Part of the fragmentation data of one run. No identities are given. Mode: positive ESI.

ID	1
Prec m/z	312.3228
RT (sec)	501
mass	rel. int.
312.3270	100.0
102.0800	11.4
171.1281	10.8
149.0437	10.4
293.2921	9.1
284.2751	9.0
136.0631	8.7
149.0609	8.1
213.1838	6.9
228.2637	6.7
293.1620	3.5
297.7079	2.7

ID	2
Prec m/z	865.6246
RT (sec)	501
mass	rel. int.
865.6242	100.0
862.7046	2.9
863.4279	2.6
863.6286	2.5
240.1240	2.4
321.2402	2.1
490.2351	2.1
389.1815	2.1
862.6628	2.1
409.2840	2.0
212.1311	1.9
338.2466	1.9
862.6097	1.9
541.3944	1.8
701.5878	1.8
273.1924	1.7
443.2598	1.7
573.4266	1.7
619.3174	1.7
289.1749	1.6
319.2057	1.6
365.1885	1.6

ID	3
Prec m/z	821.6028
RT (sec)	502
mass	rel. int.
821.5942	100.0
413.2607	2.9
349.2784	2.7
818.5704	2.7
433.3681	2.6
819.5408	2.6
449.3469	2.5
819.4844	2.5
212.2031	2.4
315.2287	2.2
348.3269	2.2
520.3074	2.1
477.3362	2.0
625.2971	1.9
179.0922	1.8
483.3257	1.8
171.0605	1.8
819.4501	1.8
666.4621	1.7
492.7712	1.7
800.5424	1.7
819.6602	1.7

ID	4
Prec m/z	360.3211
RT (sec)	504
mass	rel. int.
360.3188	100.0
163.0773	27.6
315.1992	8.4
91.0552	7.8
117.0714	7.1
163.0408	6.2
246.2131	6.2
137.1389	5.9
223.0959	5.6
358.2868	5.2
164.0765	5.1
341.2807	3.7
358.7449	2.3
105.0259	2.1

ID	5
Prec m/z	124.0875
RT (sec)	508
mass	rel. int.
124.0843	100.0
83.0629	20.5

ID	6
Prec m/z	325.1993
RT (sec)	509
mass	rel. int.
325.2009	100.0
269.1251	8.1
135.1010	7.7
307.1916	7.2
323.2878	6.9
308.1581	5.8
227.1827	5.6
267.0984	4.6
323.1886	4.6
256.2615	4.4

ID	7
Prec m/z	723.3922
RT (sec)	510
mass	rel. int.
723.3896	100.0
667.3262	21.6
721.5223	11.3
667.2819	9.1
721.4615	8.8
611.2492	8.0
337.1494	6.9
499.1381	6.5
668.1258	6.5
421.2043	6.4
235.0271	5.3
491.2125	5.3
521.2615	5.2
331.2007	4.9
555.1725	4.7
156.0993	4.7
669.3506	4.7
421.1586	4.6
291.1922	4.5
354.0705	4.4
382.8001	4.4
407.0624	4.3

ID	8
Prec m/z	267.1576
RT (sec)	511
mass	rel. int.
267.1562	100.0
228.0349	13.6

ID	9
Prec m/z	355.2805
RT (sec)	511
mass	rel. int.
355.2800	100.0
353.2621	40.7
93.0729	19.0
99.0475	19.0
165.0961	19.0
353.2150	18.0
85.0915	15.0
237.1393	13.3
197.1367	8.0
353.3304	7.0
201.7772	3.7

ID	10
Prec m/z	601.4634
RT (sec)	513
mass	rel. int.
601.4664	100.0
365.1404	23.2
424.3740	21.6
598.4745	18.4
437.1364	15.6
599.4651	14.7
423.3699	13.6
270.2457	12.7
233.0068	12.1
261.0959	11.9
233.1152	11.0
599.4078	10.7
259.0427	10.5
180.1601	10.0
177.1322	9.9
259.1331	9.9
87.0817	9.7
339.2892	9.7
380.3060	8.3
302.2286	7.9
217.1939	7.7
245.2180	7.6

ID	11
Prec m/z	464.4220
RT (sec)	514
mass	rel. int.
447.4019	100.0
448.4084	16.6
195.1237	15.0
448.3766	14.1
124.0889	9.6
403.3726	9.0
133.0797	8.9
95.0850	8.7
151.0739	8.5
462.3809	7.5
191.1354	7.4
462.4230	7.4
195.0983	7.2
240.1209	7.1
97.0640	7.0
177.1567	6.8
449.3111	6.8
319.2253	6.3
341.2814	6.3
403.3029	6.3
261.1938	6.1
403.3425	6.1

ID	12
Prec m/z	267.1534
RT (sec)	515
mass	rel. int.
267.1557	100.0
248.1097	15.8

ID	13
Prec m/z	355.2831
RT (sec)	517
mass	rel. int.
355.2828	100.0
126.1442	25.1
353.2885	23.7
121.1023	21.2
338.2981	19.1
222.0469	15.9
178.1300	15.6
337.2778	15.2
230.1408	13.4
97.1040	12.7
335.2210	12.4

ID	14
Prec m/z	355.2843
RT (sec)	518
mass	rel. int.
107.0782	100.0
178.8979	78.1
239.1459	77.0
243.0899	74.7
353.2907	73.5
187.1065	55.2
335.2400	51.7
339.2267	48.3
255.1949	25.3

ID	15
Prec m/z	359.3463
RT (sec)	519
mass	rel. int.
163.0756	100.0
107.0723	43.3
108.0713	17.1
107.0400	16.8
164.0773	15.2
279.2303	14.6
339.2729	7.6
319.2145	6.1

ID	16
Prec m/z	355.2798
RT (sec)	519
mass	rel. int.
240.0354	100.0
353.2210	82.4
353.3640	78.9
225.2014	75.4
222.0607	73.7
197.1031	71.9
353.2884	64.9
353.3231	63.2
353.0717	61.4
336.3392	59.6

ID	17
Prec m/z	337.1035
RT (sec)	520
mass	rel. int.
337.1040	100.0
321.3240	2.1
321.2450	1.7
114.0834	1.4
171.1273	1.4
335.1851	1.3
212.1895	1.2
304.2943	1.1
279.1314	1.1
153.1121	1.1
335.2263	1.1
207.2107	1.1
167.1467	1.0
257.2516	0.9
323.3216	0.9
320.2772	0.8
282.2849	0.7
181.1193	0.5

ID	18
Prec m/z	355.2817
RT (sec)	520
mass	rel. int.
355.2801	100.0
199.1444	17.0
205.0848	14.8
353.2758	12.0
338.3350	9.5
172.0919	9.3
284.3018	8.8
353.2353	7.5

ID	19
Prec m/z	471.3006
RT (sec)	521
mass	rel. int.
469.3772	100.0
213.1196	72.3
185.1998	68.3
209.2266	65.4
308.3140	65.4
281.2469	64.3
331.3126	64.3
309.1471	62.4
436.4027	55.4
394.3950	54.5
469.3180	54.5
123.1130	51.5
145.1008	48.5
368.2700	41.6
451.2967	41.6
156.0986	38.6
365.2873	37.6
233.0428	36.6
417.4368	32.7
453.4540	32.7
410.4489	31.7
468.2644	31.7

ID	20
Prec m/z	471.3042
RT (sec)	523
mass	rel. int.
471.3064	100.0
469.3714	39.6
83.0884	35.4
139.1486	35.0
288.2396	32.3
289.1873	26.8
125.0871	25.0
455.3861	25.0
165.1210	22.7
271.2015	22.7
209.2249	22.3
185.1557	20.0
406.2954	19.5
469.3031	19.5
417.4326	18.2
453.4388	17.7
261.0570	17.3
337.1082	17.3
166.0625	15.9
435.4168	15.9
468.4170	15.9
424.2759	14.6

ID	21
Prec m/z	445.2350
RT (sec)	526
mass	rel. int.
445.2293	100.0
443.3264	97.4
179.0680	51.5
289.2866	39.5
340.2971	31.8
99.1132	31.3
137.1357	30.1
268.2747	27.9
177.0703	27.5
97.1085	27.1
165.0915	25.8
217.1584	24.9
177.0324	24.5
443.1969	23.2
95.0526	22.3
409.3984	21.9
132.1066	21.5
213.1679	21.0
216.1037	21.0
359.0357	21.0
411.2542	20.2
167.1474	19.7

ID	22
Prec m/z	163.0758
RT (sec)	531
mass	rel. int.
163.0728	100.0
105.0354	25.7

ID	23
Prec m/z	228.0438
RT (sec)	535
mass	rel. int.
228.0442	100.0
123.0783	24.5
191.1485	23.3
212.1695	22.4
105.0391	14.7
211.0898	14.7

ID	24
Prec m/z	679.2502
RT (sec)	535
mass	rel. int.
365.1387	100.0
337.1037	52.2
366.1383	48.1
367.1231	12.6
338.1119	12.2
663.4330	11.0
607.3968	8.7
423.3702	8.1
221.1415	8.0
231.2678	7.4
635.4051	7.4
307.2694	7.3
663.4671	6.9
677.4831	6.8
339.1167	6.3
273.1175	6.0
439.2190	6.0
676.5460	6.0
676.5836	6.0
295.1675	5.9
361.1643	5.9
664.4633	5.9

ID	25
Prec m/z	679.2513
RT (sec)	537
mass	rel. int.
365.1378	100.0
337.1063	44.8
366.1313	24.1
338.1198	7.9
440.2166	7.6
254.1472	6.8
391.2227	5.9
124.0944	5.8
271.2639	5.6
676.5640	5.5
325.2684	5.4
617.4377	5.2
324.2686	5.1
663.4161	5.0
97.1046	4.9
676.4767	4.8
227.2372	4.5
323.2971	4.5
338.0451	4.5
608.3824	4.5
424.3433	4.4
607.3836	4.4

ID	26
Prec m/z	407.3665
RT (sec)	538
mass	rel. int.
405.3056	100.0
389.3313	90.6
203.1832	81.2
217.1892	76.9
191.1571	73.5
109.1102	71.8
405.1686	66.7
93.0722	65.8
303.3064	58.1
191.1893	55.6
281.2897	54.7
197.1264	53.8
183.0919	50.4
204.1784	50.4
95.0897	48.7
235.2467	47.9
203.1609	44.4
242.1876	44.4
269.2294	44.4
391.3007	41.0
128.1574	40.2
255.1682	40.2

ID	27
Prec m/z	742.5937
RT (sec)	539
mass	rel. int.
262.2523	100.0
724.5726	44.8
725.5848	22.9
562.5225	21.3
250.2511	14.5
263.2536	14.3
724.4747	12.2
563.5272	10.7
280.2675	10.2
233.2334	9.0
295.1876	8.9
739.5604	8.7
545.5082	8.3
544.4975	8.2
282.2809	8.1
580.5496	7.9
739.4954	7.9
544.4644	7.7
337.1058	6.8
281.2172	6.1
281.2692	6.1
411.3221	5.6

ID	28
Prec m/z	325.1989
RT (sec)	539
mass	rel. int.
325.1987	100.0
109.0100	7.7
283.2808	7.7
309.2003	6.2
211.0654	5.2
265.2501	5.1
278.1525	4.5
323.1808	4.4
185.1533	4.1
289.1384	4.0
212.1218	3.9

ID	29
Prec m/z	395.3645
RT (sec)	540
mass	rel. int.
395.3650	100.0
268.1817	43.4
393.3024	41.6
393.2646	27.8
163.1477	21.1
393.3373	20.5
283.2498	19.6
340.3541	19.6
247.2365	19.3
213.1691	19.0
138.1130	17.7
158.0756	17.4
197.1067	17.1
305.2896	17.1
159.0766	16.5
183.1347	16.5
335.1341	16.2
93.0702	15.9
226.1248	15.6
187.1568	15.3
378.2174	15.0
218.1977	14.7

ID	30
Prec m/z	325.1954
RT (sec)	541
mass	rel. int.
325.1953	100.0
323.1972	10.8
213.0558	8.7
200.0927	6.8
279.2505	6.4
323.1161	6.1
125.9372	6.0
246.1967	5.1
267.1302	4.5
171.1384	4.0
233.1889	3.1
307.2227	3.1
307.1227	1.4

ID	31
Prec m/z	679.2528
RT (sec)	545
mass	rel. int.
365.1376	100.0
337.1039	39.8
366.1379	17.5
338.1129	8.2
663.4572	6.9
367.1378	5.5
337.0471	5.2
339.1130	4.8
251.0396	4.3
425.3075	3.8
101.0728	3.7
243.0959	3.6
227.1434	3.1

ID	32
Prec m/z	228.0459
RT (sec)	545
mass	rel. int.
228.0427	100.0
125.1020	32.6
209.1538	29.8
191.1247	26.6
211.1614	26.6
127.1117	25.7
100.0770	22.9
149.0462	20.2
161.1387	17.0
123.0863	16.1

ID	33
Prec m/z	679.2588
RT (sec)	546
mass	rel. int.
365.1355	100.0
337.1041	46.5
366.1416	29.8
338.1082	13.7
365.0498	10.8
676.6070	8.4
338.0823	8.1
283.2620	5.6
677.4729	5.5
677.5411	5.1
291.2157	4.7
163.0809	4.7
575.4142	4.7
597.9034	4.7
336.1291	4.5
337.2729	4.5
199.1440	4.4
236.1595	4.3
327.0879	4.1
383.1393	4.1
577.4176	4.0
519.3295	3.9

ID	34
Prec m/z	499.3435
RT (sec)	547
mass	rel. int.
499.3378	100.0
497.4067	34.4
242.2183	29.9
175.1162	17.0
316.2893	16.8
173.1128	15.6
221.1876	15.6
242.1030	15.4
214.1937	15.1
140.9280	14.0
185.1164	13.4
197.2230	12.9
396.2424	12.6
243.2237	11.5
298.2697	11.2
288.2463	10.9
324.3171	10.9
163.0534	10.6
412.3632	10.6
326.9890	7.5
479.4410	7.5
270.2448	5.6

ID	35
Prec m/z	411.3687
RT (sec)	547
mass	rel. int.
409.3486	100.0
393.3787	37.2
93.0664	30.5
163.0766	27.6
217.1915	27.2
270.1919	25.2
200.1505	24.3
95.0869	21.4
244.9647	21.4
409.4100	21.0
212.2414	20.5
257.0130	19.5
247.2379	19.1
235.2370	18.1
275.1988	18.1
108.0084	17.1
251.0355	17.1
392.2740	14.3
391.0530	13.8
241.1497	12.9
271.9279	12.9
219.8697	11.9

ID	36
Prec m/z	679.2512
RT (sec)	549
mass	rel. int.
365.1360	100.0
337.1036	76.5
366.1437	32.2
338.0927	9.9
294.2242	9.6
338.1111	9.5
337.0247	9.1
366.0826	8.1
283.2571	6.2
236.1500	5.9
409.3282	5.9
468.3062	5.5
267.0681	5.2
399.2701	5.2
265.2599	5.0
187.1148	4.7
233.1649	4.7
294.1896	4.7
383.0799	4.7
195.1252	4.6
166.0929	4.5
185.0986	4.5

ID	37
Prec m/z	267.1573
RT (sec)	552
mass	rel. int.
109.0641	100.0
250.1313	83.6
177.9157	73.8
167.1434	72.1
161.0927	62.3
179.0499	50.8
184.0807	41.0
137.1823	26.2
124.8982	18.0

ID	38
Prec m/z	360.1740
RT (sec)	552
mass	rel. int.
163.0742	100.0
105.0188	17.7
114.9972	15.4
243.0827	12.7
117.0707	12.0
164.0790	11.0
343.1490	10.4
164.9157	5.0
165.0608	4.7

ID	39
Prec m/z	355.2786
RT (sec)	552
mass	rel. int.
355.2746	100.0
222.0620	13.4
313.0688	11.3
136.0919	10.0
289.0995	8.1
261.2014	6.7
289.1229	4.6

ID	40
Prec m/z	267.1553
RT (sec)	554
mass	rel. int.
107.9648	100.0
247.2453	72.8
231.1384	66.6
99.0471	61.7
147.0979	60.5
210.1218	59.3
185.1082	43.2

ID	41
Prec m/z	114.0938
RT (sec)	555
mass	rel. int.
114.0913	100.0
88.0664	9.1

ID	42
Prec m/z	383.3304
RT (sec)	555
mass	rel. int.
383.3301	100.0
381.3263	18.3
107.0858	17.8
181.0617	17.6
95.0914	14.8
148.0652	14.3
253.1854	14.1
275.2807	10.6
111.1181	10.3
247.2341	9.3
149.1040	8.8
153.1592	8.8
381.1910	8.8
381.2416	8.8
381.2728	8.5
233.2258	8.3
290.2768	8.0
252.1929	7.8
255.1368	6.5

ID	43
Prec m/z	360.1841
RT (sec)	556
mass	rel. int.
163.0713	100.0
93.0716	12.9
164.0833	11.4
290.2350	9.2
164.9367	7.9
301.2005	6.4

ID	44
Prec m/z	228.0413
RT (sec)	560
mass	rel. int.
209.1541	100.0

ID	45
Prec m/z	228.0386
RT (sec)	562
mass	rel. int.
228.0414	100.0
209.1535	38.3
127.1098	35.5
109.1019	26.1
109.0679	23.0
226.1503	21.6
191.1190	20.9
105.0325	16.4
210.1387	13.6
178.1811	12.2
200.0687	9.8

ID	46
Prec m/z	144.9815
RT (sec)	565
mass	rel. int.
121.9670	100.0
123.9554	10.4
127.8577	4.7
122.9929	3.8

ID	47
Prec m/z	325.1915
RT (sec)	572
mass	rel. int.
325.1959	100.0
279.9112	10.8
323.2108	5.4

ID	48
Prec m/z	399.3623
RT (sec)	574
mass	rel. int.
399.3660	100.0
397.3863	35.9
107.0887	20.9
175.1445	19.4
268.0438	18.1
337.1037	18.1
147.1060	17.8
177.1377	16.2
199.0623	14.6
299.1264	14.6
207.2134	14.3
379.2863	14.3
397.2298	14.3
165.1267	12.7
183.1019	12.7
382.3608	12.7
163.1458	12.1
197.1265	12.1
330.2986	10.5
269.2334	6.0
97.1014	4.4

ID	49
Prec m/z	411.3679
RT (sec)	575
mass	rel. int.
411.3618	100.0
163.1070	8.7
275.2624	8.6
175.1259	6.4
81.0683	6.3
111.1135	6.2
149.0603	6.2
159.1193	6.1
97.1054	6.0
167.1812	5.6
233.2215	5.5
271.1526	5.5
152.1379	5.3
391.4014	5.0
179.1743	4.9
119.0724	4.7
253.1992	4.4
171.1085	4.3
228.1259	4.3
148.0583	4.2
109.0969	3.5
315.3047	3.4

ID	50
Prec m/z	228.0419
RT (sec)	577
mass	rel. int.
228.0451	100.0
109.1028	35.2
209.1576	20.5

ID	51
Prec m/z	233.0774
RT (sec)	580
mass	rel. int.
233.0780	100.0
197.1521	4.9

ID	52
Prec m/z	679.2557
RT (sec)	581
mass	rel. int.
365.1331	100.0
337.1063	35.7
366.1418	18.7
283.2609	7.0
338.1212	6.6
338.0961	5.9
365.0771	5.7
676.6055	5.3
337.0632	5.0
137.0959	3.9
677.6310	3.9
367.1466	3.6
366.0728	3.4
241.1677	3.4
324.2059	3.4
463.3503	3.3
445.1966	3.1
395.3638	3.0
396.2900	3.0
607.3984	3.0

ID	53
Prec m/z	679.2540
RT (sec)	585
mass	rel. int.
365.1336	100.0
337.1067	40.5
366.1334	19.5
283.2581	15.1
338.0982	11.0
367.1420	7.6
337.0508	4.4
676.6066	3.5
641.5144	3.3
267.9194	3.1
339.1191	3.0

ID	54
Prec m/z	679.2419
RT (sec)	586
mass	rel. int.
365.1339	100.0
337.1033	45.7
366.1299	22.3
365.0780	16.2
338.1067	14.2
367.1442	6.5
157.1036	6.2
676.5780	6.1
283.2575	5.4
337.0433	5.0
677.4898	4.1
677.5757	4.1
308.6728	4.0
284.2682	3.9
366.0683	3.6
663.4714	3.6
241.2122	3.4
379.2299	3.4
594.5265	3.4
367.1129	3.3

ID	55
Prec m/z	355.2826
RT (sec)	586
mass	rel. int.
160.0835	100.0
186.9933	51.4

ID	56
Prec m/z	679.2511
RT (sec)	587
mass	rel. int.
365.1369	100.0
337.1075	49.3
366.1247	12.5
366.1396	11.3
338.1042	9.6
367.1462	3.3
380.2379	3.2

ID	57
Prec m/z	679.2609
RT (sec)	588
mass	rel. int.
365.1348	100.0
337.1047	53.9
366.1396	26.5
338.1097	13.0
283.2415	7.7
365.0288	5.9
364.9930	4.7
271.2577	4.3
367.1574	4.2
445.2496	3.8
191.1466	3.6
663.5735	3.6
137.0995	3.4
336.0045	3.4
407.2582	3.3

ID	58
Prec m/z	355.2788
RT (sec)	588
mass	rel. int.
355.2831	100.0
110.0605	14.6
219.0582	14.6
320.2482	11.3
353.2477	6.0
335.2067	5.0

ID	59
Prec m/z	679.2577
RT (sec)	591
mass	rel. int.
365.1368	100.0
337.1065	48.5
366.1386	29.1
338.1107	10.3
338.0844	8.4
367.1320	6.6
365.0555	3.2
364.9880	3.1

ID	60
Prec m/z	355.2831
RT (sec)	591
mass	rel. int.
355.2841	100.0
223.0610	14.6
197.0603	11.3
236.1038	10.7
241.0205	10.0
353.2219	8.7
284.0327	5.9

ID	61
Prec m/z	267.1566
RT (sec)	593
mass	rel. int.
249.1484	100.0
110.1030	84.2
265.2121	62.2
249.1871	53.7

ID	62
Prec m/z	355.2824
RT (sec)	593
mass	rel. int.
355.2813	100.0
230.1404	15.2
259.1982	11.7
287.1552	11.7
353.1479	10.7
208.8910	9.9
222.0486	9.1
163.1394	8.9
273.0587	5.8

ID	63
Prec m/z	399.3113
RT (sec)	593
mass	rel. int.
399.3080	100.0
109.0840	15.6
97.1011	15.0
82.9448	13.8
337.1141	13.0
123.1210	11.6
321.2574	11.2
337.0543	10.0
254.1314	9.4
397.3211	8.7
337.0716	8.0
397.4461	7.8
397.3940	7.6
271.1509	7.1
397.3488	7.1
338.1033	6.9
397.2795	6.9
396.4872	3.8
358.0247	2.5

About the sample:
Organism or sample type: Homo sapiens
Instrument: maXis
Preparation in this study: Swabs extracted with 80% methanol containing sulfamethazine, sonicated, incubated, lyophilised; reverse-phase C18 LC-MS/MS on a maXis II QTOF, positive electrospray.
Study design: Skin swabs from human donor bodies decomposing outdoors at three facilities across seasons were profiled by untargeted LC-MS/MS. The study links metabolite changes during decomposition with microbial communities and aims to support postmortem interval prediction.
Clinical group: deceased
Treatment: decomposition of donor body outdoors
Extract: 80% methanol
Material: skin swab
Method: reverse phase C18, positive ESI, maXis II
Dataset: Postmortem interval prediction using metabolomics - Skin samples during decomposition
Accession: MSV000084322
